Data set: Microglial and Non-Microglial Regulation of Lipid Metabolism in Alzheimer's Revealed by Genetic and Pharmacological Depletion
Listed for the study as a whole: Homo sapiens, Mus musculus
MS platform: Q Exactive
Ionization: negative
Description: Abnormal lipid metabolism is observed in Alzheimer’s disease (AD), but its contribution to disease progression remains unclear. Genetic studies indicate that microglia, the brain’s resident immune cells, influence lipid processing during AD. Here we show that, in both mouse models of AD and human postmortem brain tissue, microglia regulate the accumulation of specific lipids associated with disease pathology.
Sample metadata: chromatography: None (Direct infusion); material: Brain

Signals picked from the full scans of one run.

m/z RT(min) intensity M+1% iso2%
654.556 3.10 5.0e4 - -
659.517 3.10 4.9e4 - -
795.530 3.11 6.5e4 - -
506.322 3.11 5.6e4 - -
790.416 3.11 4.6e4 - -
724.429 3.11 7.1e4 - -
898.505 3.11 5.6e4 - -
921.611 3.11 5.3e4 - -
814.513 3.13 4.8e4 - -
776.555 3.15 2.1e5 - -
834.575 3.15 6.4e4 - -
702.541 3.18 5.2e4 - -
542.949 3.18 4.7e4 - -
776.555 3.20 1.4e5 - -
619.285 3.20 6.5e4 - -
772.580 3.20 4.7e4 - -
787.525 3.21 2.0e5 - -
793.555 3.21 6.7e4 - -
855.520 3.21 5.0e4 - -
823.540 3.21 5.0e4 - -
898.506 3.23 5.0e4 - -
642.943 3.24 9.1e4 - -
970.916 3.24 5.7e4 - -
558.403 3.26 6.8e4 - -
988.839 3.33 4.7e4 - -
725.934 3.34 5.5e4 - -
768.513 3.35 8.1e4 - -
876.483 3.35 5.2e4 - -
606.886 3.36 5.3e4 - -
804.934 3.37 4.8e4 - -
904.927 3.37 4.8e4 - -
807.674 3.37 4.7e4 - -
688.946 3.37 4.7e4 - -
790.416 3.37 4.7e4 - -
609.946 3.38 1.3e5 - -
642.943 3.38 1.2e5 - -
848.650 3.38 1.0e5 - -
776.545 3.38 9.3e4 - -
795.530 3.38 7.9e4 - -
858.924 3.38 6.1e4 - -
675.938 3.38 5.3e4 - -
851.493 3.38 5.2e4 - -
866.500 3.38 5.1e4 - -
759.936 3.38 5.0e4 - -
768.953 3.38 4.8e4 - -
970.937 3.38 4.7e4 - -
895.577 3.38 4.6e4 - -
910.549 3.38 5.7e4 - -
785.486 3.38 5.2e4 - -
581.431 3.38 4.6e4 - -
775.931 3.39 7.4e4 - -
818.579 3.39 4.7e4 - -
825.928 3.41 6.3e4 - -
718.535 3.41 5.7e4 - -
620.942 3.41 4.7e4 - -
856.516 3.41 4.6e4 - -
832.541 3.42 5.5e4 - -
545.318 3.43 5.6e4 - -
776.554 3.45 1.9e5 - -
802.493 3.45 5.4e4 - -
958.916 3.45 5.1e4 - -
754.512 3.46 4.9e4 - -
745.554 3.47 1.4e5 - -
875.924 3.47 7.1e4 - -
537.265 3.47 5.7e4 - -
893.617 3.48 6.1e4 - -
659.517 3.48 6.1e4 - -
709.940 3.48 5.5e4 - -
776.477 3.48 4.8e4 - -
809.562 3.48 4.6e4 - -
874.649 3.49 4.7e4 - -
781.556 3.51 4.6e4 - -
787.526 3.52 2.2e5 - -
768.512 3.52 1.1e5 - -
832.498 3.52 6.9e4 - -
752.556 3.52 6.8e4 - -
685.550 3.52 5.4e4 - -
805.471 3.52 5.1e4 - -
819.609 3.52 4.9e4 - -
838.536 3.52 4.7e4 - -
970.936 3.52 4.7e4 - -
628.380 3.52 4.7e4 - -
944.507 3.52 5.3e4 - -
795.530 3.53 6.5e4 - -
814.719 3.53 6.3e4 - -
689.482 3.53 4.8e4 - -
973.779 3.53 4.6e4 - -
715.565 3.56 5.4e4 - -
802.493 3.58 4.7e4 - -
781.556 3.59 5.9e4 - -
946.577 3.59 4.6e4 - -
856.497 3.60 5.6e4 - -
833.515 3.60 5.4e4 - -
848.650 3.61 1.0e5 - -
576.951 3.61 7.6e4 - -
685.587 3.61 4.6e4 - -
814.513 3.61 4.6e4 - -
634.504 3.61 4.6e4 - -
702.541 3.62 5.0e4 - -
834.945 3.62 4.8e4 - -
